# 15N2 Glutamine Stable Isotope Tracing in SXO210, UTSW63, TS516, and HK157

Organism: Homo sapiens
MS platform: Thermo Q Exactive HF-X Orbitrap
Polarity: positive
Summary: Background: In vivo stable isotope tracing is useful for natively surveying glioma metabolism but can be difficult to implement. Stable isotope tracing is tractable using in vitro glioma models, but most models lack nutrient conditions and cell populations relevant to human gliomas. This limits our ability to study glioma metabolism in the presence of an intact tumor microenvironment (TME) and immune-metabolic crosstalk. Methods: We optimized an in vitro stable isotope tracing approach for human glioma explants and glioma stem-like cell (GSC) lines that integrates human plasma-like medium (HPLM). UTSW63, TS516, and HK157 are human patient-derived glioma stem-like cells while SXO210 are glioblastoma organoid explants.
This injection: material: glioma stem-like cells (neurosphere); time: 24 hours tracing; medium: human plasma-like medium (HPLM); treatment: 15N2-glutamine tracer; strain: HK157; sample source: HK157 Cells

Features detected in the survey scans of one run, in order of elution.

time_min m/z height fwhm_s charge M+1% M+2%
2.95 526.430 2.1e4 14 - - -
2.97 131.118 3.4e4 62 - - -
2.97 100.039 2.3e4 34 - - -
2.97 791.560 2.3e4 19 - - -
2.97 247.033 2.2e4 18 - - -
2.97 250.093 2.2e4 20 - - -
2.97 242.283 2.0e4 14 - - -
2.99 212.038 2.5e4 29 - - -
2.99 121.101 2.3e4 47 - - -
2.99 129.102 2.2e4 6 - - -
3.03 132.065 9.8e4 21 - - -
3.03 356.066 2.8e4 18 - - -
3.03 244.263 2.7e4 85 - - -
3.03 312.325 2.3e4 14 - - -
3.03 176.875 2.0e4 9 - - -
3.05 224.851 5.0e4 32 - - -
3.05 754.572 3.8e4 33 - - -
3.07 263.095 3.9e4 26 - - -
3.07 192.138 2.6e4 76 - - -
3.09 226.190 1.1e5 180 1 17 -
3.09 218.153 2.7e4 15 - - -
3.09 184.144 2.5e4 48 - - -
3.09 286.309 2.0e4 23 - - -
3.11 118.065 4.9e4 11 - - -
3.11 212.152 2.7e4 42 - - -
3.11 189.086 2.0e4 19 - - -
3.11 149.059 2.0e4 43 - - -
3.13 242.077 5.8e4 91 - - -
3.13 251.991 2.7e4 36 - - -
3.17 193.133 3.0e4 15 - - -
3.17 718.535 2.5e4 35 - - -
3.17 745.554 2.4e4 47 - - -
3.19 289.946 4.7e4 52 - - -
3.19 351.098 2.1e4 28 - - -
3.20 126.091 5.1e4 40 - - -
3.20 194.102 3.4e4 13 - - -
3.20 387.135 2.4e4 55 - - -
3.20 812.613 2.2e4 49 - - -
3.22 231.055 2.9e4 18 - - -
3.22 212.152 2.9e4 64 - - -
3.22 141.110 2.1e4 16 - - -
3.22 150.026 2.0e4 18 - - -
3.24 663.450 2.9e4 7 - - -
3.24 118.068 2.4e4 85 - - -
3.24 190.125 2.3e4 66 - - -
3.26 236.034 7.4e4 13 - - -
3.26 788.613 6.9e4 21 - - -
3.26 236.017 4.0e4 6 - - -
3.26 212.037 3.0e4 105 - - -
3.26 273.143 2.6e4 16 - - -
3.26 650.393 2.6e4 16 - - -
3.26 448.116 2.5e4 39 - - -
3.26 142.086 2.4e4 22 - - -
3.26 194.084 2.3e4 18 - - -
3.26 242.283 2.2e4 8 - - -
3.26 98.984 2.1e4 21 - - -
3.28 383.216 3.2e4 21 - - -
3.28 220.060 3.2e4 18 - - -
3.28 223.080 2.2e4 21 - - -
3.28 402.231 2.1e4 8 - - -
3.28 336.325 2.1e4 22 - - -
3.28 679.435 2.0e4 28 - - -
3.30 273.973 8.8e4 105 - - -
3.30 73.039 4.5e4 33 - - -
3.30 176.091 3.5e4 14 - - -
3.30 98.096 3.2e4 57 - - -
3.30 405.198 2.4e4 49 - - -
3.30 770.566 2.3e4 16 - - -
3.30 251.184 2.1e4 18 - - -
3.30 526.429 2.1e4 23 - - -
3.32 385.089 4.5e4 94 - - -
3.32 212.101 3.9e4 15 - - -
3.32 112.075 3.1e4 33 - - -
3.32 421.172 2.5e4 37 - - -
3.32 702.539 2.3e4 26 - - -
3.32 194.153 2.2e4 55 - - -
3.32 115.050 2.2e4 33 - - -
3.32 785.585 2.1e4 23 - - -
3.34 231.069 3.3e4 13 - - -
3.34 89.115 3.0e4 68 - - -
3.36 193.001 1.7e5 67 - - -
3.36 172.096 4.1e4 15 - - -
3.36 840.571 2.9e4 36 - - -
3.36 630.550 2.7e4 29 - - -
3.36 762.522 2.6e4 7 - - -
3.36 349.182 2.6e4 11 - - -
3.36 320.872 2.6e4 8 - - -
3.36 158.173 2.6e4 55 - - -
3.36 753.559 2.4e4 58 - - -
3.36 238.092 2.4e4 41 - - -
3.36 782.603 2.3e4 22 - - -
3.36 100.039 2.1e4 15 - - -
3.36 228.122 2.1e4 12 - - -
3.38 284.989 4.4e4 77 - - -
3.38 365.206 3.0e4 25 - - -
3.38 202.179 2.5e4 9 - - -
3.38 808.580 2.2e4 22 - - -
3.38 202.216 2.1e4 8 - - -
3.40 247.033 2.2e4 50 - - -
3.40 211.169 2.2e4 34 - - -
3.40 143.081 2.1e4 12 - - -
3.42 144.065 4.9e4 36 - - -
3.42 231.055 3.1e4 12 - - -
3.42 230.997 2.3e4 84 - - -
3.42 209.988 2.2e4 64 - - -
3.42 129.065 2.1e4 9 - - -
3.42 208.020 2.1e4 25 - - -
3.42 755.576 2.0e4 14 - - -
3.44 142.110 3.1e4 12 - - -
3.44 239.148 3.1e4 61 - - -
3.44 96.080 2.7e4 11 - - -
3.44 250.024 2.5e4 82 - - -
3.44 156.076 2.3e4 23 - - -
3.44 245.137 2.1e4 15 - - -
3.44 263.920 2.1e4 32 - - -
3.44 227.127 2.0e4 13 - - -
3.46 319.135 9.8e4 28 1 21 -
3.46 116.143 6.8e4 84 - - -
3.46 145.097 4.0e4 70 - - -
3.46 262.863 3.6e4 54 - - -
3.46 94.065 2.7e4 26 - - -
3.46 419.268 2.6e4 25 - - -
3.46 351.098 2.5e4 27 - - -
3.46 255.206 2.0e4 13 - - -
3.48 195.122 7.6e4 64 - - -
3.48 124.087 5.4e4 61 - - -
3.48 127.061 4.3e4 43 - - -
3.48 237.195 3.1e4 42 - - -
3.48 285.130 2.8e4 12 - - -
3.48 163.148 2.5e4 26 - - -
3.48 218.153 2.1e4 29 - - -
3.50 212.100 4.6e4 46 - - -
3.50 187.126 4.5e4 52 - - -
3.50 251.053 3.9e4 19 - - -
3.54 76.058 4.6e4 81 - - -
3.54 162.076 3.1e4 15 - - -
3.54 368.424 2.3e4 26 - - -
3.56 297.153 6.0e4 15 - - -
3.56 167.078 5.7e4 52 - - -
3.56 246.962 3.9e4 77 - - -
3.56 231.069 3.6e4 21 - - -
3.56 155.081 3.4e4 26 - - -
3.56 810.596 3.0e4 23 - - -
3.56 141.116 2.3e4 11 - - -
3.58 252.108 3.0e4 18 - - -
3.58 173.132 2.1e4 25 - - -
3.59 225.051 1.5e5 149 - - -
3.59 146.081 1.4e5 14 - - -
3.59 197.967 7.6e4 100 - - -
3.59 114.892 7.2e4 108 - - -
3.59 141.912 2.9e4 32 - - -
3.59 215.125 2.8e4 52 - - -
3.59 137.058 2.3e4 15 - - -
3.59 224.891 2.1e4 19 - - -
3.61 112.086 1.4e5 106 - - -
3.61 225.962 2.9e4 49 - - -
3.61 97.065 2.7e4 101 - - -
3.61 335.109 2.6e4 21 - - -
3.61 165.095 2.2e4 13 - - -
3.61 384.234 2.2e4 12 - - -
3.61 141.144 2.1e4 77 - - -
3.61 226.903 2.1e4 27 - - -
3.61 628.380 2.0e4 21 - - -
3.61 408.307 2.0e4 25 - - -
3.63 139.914 1.7e5 109 - - -
3.63 114.893 4.8e4 18 - - -
3.63 252.048 3.0e4 25 - - -
3.65 126.970 3.0e4 26 - - -
3.65 358.206 3.0e4 22 - - -
3.67 266.172 4.4e4 60 - - -
3.67 224.851 4.2e4 35 - - -
3.67 362.252 2.2e4 41 - - -
3.69 213.941 5.2e4 49 - - -
3.69 228.268 2.1e4 26 - - -
3.71 96.922 2.4e5 204 - - -
3.71 194.117 4.2e4 34 - - -
3.71 273.072 2.9e4 8 - - -
3.71 326.231 2.4e4 26 - - -
3.71 115.050 2.2e4 14 - - -
3.73 257.099 7.3e4 8 - - -
3.73 217.106 3.7e4 9 - - -
3.73 224.125 3.4e4 8 - - -
3.73 156.138 3.4e4 11 - - -
3.73 184.133 3.3e4 12 - - -
3.73 202.143 2.5e4 9 - - -
3.77 215.102 4.2e4 16 - - -
3.77 584.354 2.2e4 7 - - -
3.79 246.116 5.2e4 20 - - -
3.83 156.042 2.6e4 9 - - -
3.85 148.096 1.0e5 9 - - -
3.85 246.242 2.6e4 61 - - -
3.87 138.066 3.9e4 57 - - -
3.87 231.069 2.7e4 41 - - -
3.87 200.091 2.1e4 19 - - -
3.89 197.091 5.7e4 16 - - -
3.89 368.424 2.6e4 23 - - -
3.89 100.039 2.5e4 28 - - -
3.91 246.889 2.0e4 73 - - -
3.93 212.164 2.0e4 21 - - -
3.95 194.083 2.2e4 36 - - -
3.97 98.919 6.3e4 121 - - -
3.97 169.037 6.0e4 95 - - -
3.99 252.047 2.7e4 11 - - -
3.99 306.305 2.3e4 9 - - -
4.01 199.180 1.1e5 151 - - -
4.01 87.100 3.7e4 12 - - -
4.01 238.044 3.4e4 11 - - -
4.01 216.942 2.4e4 8 - - -
4.02 194.081 5.7e4 12 - - -
4.02 254.018 3.9e4 12 - - -
4.02 207.158 3.2e4 20 - - -
4.02 171.062 2.0e4 7 - - -
4.02 791.559 2.0e4 19 - - -
4.04 75.043 2.7e4 34 - - -
4.06 100.112 8.8e4 16 - - -
4.06 269.992 2.9e4 8 - - -
4.06 200.237 2.4e4 45 - - -
4.08 176.037 2.9e4 9 - - -
4.10 97.076 7.6e4 31 - - -
4.10 319.135 2.4e4 12 - - -
4.12 181.993 4.0e4 35 - - -
4.12 118.126 3.0e4 9 - - -
4.12 252.047 3.0e4 7 - - -
4.14 174.112 5.4e4 9 - - -
4.14 224.849 4.6e4 26 - - -
4.14 164.091 4.2e4 11 - - -
4.14 258.278 3.0e4 11 - - -
4.14 584.353 2.2e4 12 - - -
4.14 89.055 2.0e4 23 - - -
4.16 314.179 4.2e4 12 - - -
4.18 239.174 2.8e4 20 - - -
4.18 167.154 2.5e4 46 - - -
4.18 371.190 2.4e4 19 - - -
4.20 277.190 3.3e4 26 - - -
4.22 448.117 2.6e4 6 - - -
4.22 209.068 2.3e4 46 - - -
4.30 212.101 2.8e4 7 - - -
4.32 252.048 2.8e4 12 - - -
4.32 120.966 2.3e4 20 - - -
4.34 191.102 2.1e4 8 - - -
4.36 150.112 2.5e5 18 - - -
4.36 90.074 3.5e4 36 - - -
4.38 212.100 2.7e4 32 - - -
4.40 231.069 2.8e4 22 - - -
4.40 308.008 2.4e4 29 - - -
4.40 139.053 2.2e4 7 - - -
4.40 212.152 2.0e4 76 - - -
4.42 271.094 5.4e4 12 - - -
4.42 128.081 2.8e4 11 - - -
4.42 377.144 2.1e4 16 - - -
4.44 269.099 1.9e5 12 - - -
4.44 137.058 7.5e4 12 - - -
4.44 289.114 2.1e4 19 - - -
4.46 313.174 2.0e4 41 - - -
4.47 116.107 3.6e4 27 - - -
4.47 118.065 3.1e4 21 - - -
4.47 162.076 2.4e4 48 - - -
4.49 116.027 4.2e4 15 - - -
4.49 180.086 2.6e4 11 - - -
4.49 179.125 2.4e4 16 - - -
4.49 152.070 2.0e4 28 - - -
4.53 176.037 5.2e4 7 - - -
4.53 186.221 3.4e4 30 - - -
4.53 160.096 2.9e4 25 - - -
4.53 276.983 2.6e4 7 - - -
4.55 226.083 1.5e5 8 - - -
4.55 148.042 5.6e4 6 - - -
4.55 235.079 4.2e4 43 - - -
4.55 125.096 3.1e4 12 - - -
4.55 180.101 2.9e4 8 - - -
4.55 152.107 2.8e4 9 - - -
4.57 107.085 5.6e4 11 - - -
4.57 85.028 5.3e4 9 - - -
4.57 270.153 3.5e4 8 - - -
4.57 248.065 3.3e4 6 - - -
4.57 291.154 2.0e4 6 - - -
4.59 178.122 1.5e5 69 - - -
4.59 188.128 1.3e5 8 - - -
4.59 142.122 1.1e5 8 - - -
4.59 124.112 4.8e4 6 - - -
4.59 232.091 3.2e4 5 - - -
4.59 518.898 3.1e4 14 - - -
4.59 236.072 2.8e4 52 - - -
4.59 336.846 2.7e4 53 - - -
4.59 214.098 2.7e4 9 - - -
4.59 348.905 2.6e4 15 - - -
4.59 650.393 2.2e4 36 2 69 -
4.59 335.027 2.1e4 35 - - -
4.61 104.992 1.2e5 26 - - -
4.61 115.063 1.0e5 7 - - -
4.61 186.123 9.6e4 73 - - -
4.61 275.109 6.0e4 9 - - -
4.61 232.060 4.8e4 11 - - -
4.61 344.120 4.2e4 9 - - -
4.61 253.127 4.1e4 9 - - -
4.61 178.986 3.2e4 13 - - -
4.61 202.216 3.0e4 19 - - -
4.61 135.080 2.1e4 12 - - -
4.63 227.124 2.2e5 7 - - -
4.63 185.164 1.2e5 33 1 10 -
4.63 252.048 4.0e4 27 - - -
4.63 322.076 3.0e4 26 - - -
4.63 300.859 2.3e4 120 - - -
4.63 837.528 2.0e4 13 - - -
4.65 224.850 6.2e4 19 - - -
4.65 372.099 3.5e4 20 - - -
4.65 366.102 2.3e4 6 - - -
4.67 164.091 5.0e4 11 - - -
4.67 193.094 2.3e4 28 - - -
4.69 211.136 3.0e4 19 - - -
4.69 319.053 2.7e4 30 - - -
4.69 311.133 2.6e4 9 - - -
4.69 628.379 2.4e4 42 - - -
4.69 136.112 2.1e4 42 - - -
4.71 132.065 6.8e4 26 - - -
4.71 118.068 3.5e4 43 - - -
4.71 266.172 2.8e4 15 - - -
4.71 758.566 2.1e4 14 - - -
4.73 121.039 2.4e5 8 - - -
4.73 172.115 4.5e4 13 - - -
4.73 232.061 4.0e4 6 - - -
4.73 483.098 3.4e4 8 - - -
4.73 166.086 3.4e4 29 - - -
4.73 268.132 3.4e4 13 - - -
4.73 285.123 2.6e4 7 - - -
4.73 166.072 2.1e4 12 - - -
4.75 282.052 2.6e5 9 1 7 -
4.75 140.037 2.1e5 8 - - -
4.75 266.079 1.7e5 8 - - -
4.75 280.168 1.4e5 7 - - -
4.75 298.026 8.9e4 9 - - -
4.75 248.034 7.4e4 8 - - -
4.75 270.015 3.2e4 39 - - -
4.75 383.004 2.8e4 6 - - -
4.75 367.030 2.5e4 6 - - -
4.77 210.079 1.8e5 11 - - -
4.77 290.999 9.7e4 82 - - -
4.77 126.066 9.5e4 9 - - -
4.77 81.045 9.2e4 208 - - -
4.77 150.076 3.6e4 7 - - -
4.77 292.034 2.4e4 30 - - -
4.77 281.163 2.3e4 6 - - -
4.77 126.091 2.3e4 15 - - -
4.77 322.045 2.1e4 9 - - -
4.79 212.175 1.1e5 50 1 17 -
4.79 124.039 3.8e4 19 - - -
4.79 304.898 3.8e4 38 - - -
4.79 353.115 2.9e4 9 - - -
4.79 212.038 2.1e4 97 - - -
4.79 78.956 2.0e4 18 - - -
4.81 82.945 5.3e4 56 - - -
4.81 262.069 3.3e4 4 - - -
4.81 528.178 2.7e4 11 - - -
4.83 275.074 1.9e5 9 1 13 -
4.83 550.160 2.7e4 9 - - -
4.83 223.080 2.6e4 53 - - -
4.85 189.073 1.4e5 9 - - -
4.85 373.097 2.5e4 53 - - -
4.85 94.045 2.4e4 16 - - -
4.85 230.915 2.1e4 21 - - -
4.87 95.060 2.3e5 94 - - -
4.87 102.066 2.6e4 7 - - -
4.88 131.162 2.1e5 15 - - -
4.88 157.169 2.0e5 99 - - -
4.88 74.060 5.5e4 21 - - -
4.88 224.851 4.8e4 28 - - -
4.88 252.048 4.6e4 12 - - -
4.88 130.186 3.4e4 13 - - -
4.88 128.107 2.2e4 23 - - -
4.90 254.222 2.5e4 33 - - -
4.90 308.009 2.2e4 43 - - -
4.92 138.049 3.5e4 14 - - -
4.92 160.024 2.8e4 7 - - -
4.92 141.912 2.1e4 14 - - -
4.94 132.101 2.6e5 9 - - -
4.94 205.047 6.1e4 12 - - -
4.94 139.039 6.1e4 8 - - -
4.94 151.096 2.3e4 30 - - -
4.96 159.027 2.0e5 8 - - -
4.96 138.042 5.2e4 7 - - -
4.96 128.081 2.3e4 11 - - -
4.96 396.841 2.0e4 28 - - -
4.98 175.001 1.0e5 9 - - -
4.98 306.973 5.8e4 42 - - -
4.98 100.021 2.9e4 7 - - -
4.98 161.021 2.0e4 8 - - -
5.00 224.849 4.5e4 7 - - -
5.00 153.138 3.3e4 42 - - -
5.02 218.138 2.1e5 8 1 12 -
5.02 85.028 2.1e4 8 - - -
5.02 335.027 2.0e4 33 - - -
5.04 338.883 4.5e4 55 - - -
5.04 209.153 2.0e4 12 - - -
5.08 271.073 2.2e5 9 1 16 -
5.12 231.083 9.1e4 8 - - -
5.12 241.153 5.8e4 11 - - -
5.12 209.101 2.4e4 7 - - -
5.12 229.154 2.3e4 8 - - -
5.12 319.053 2.2e4 29 - - -
5.14 80.948 1.4e5 114 - - -
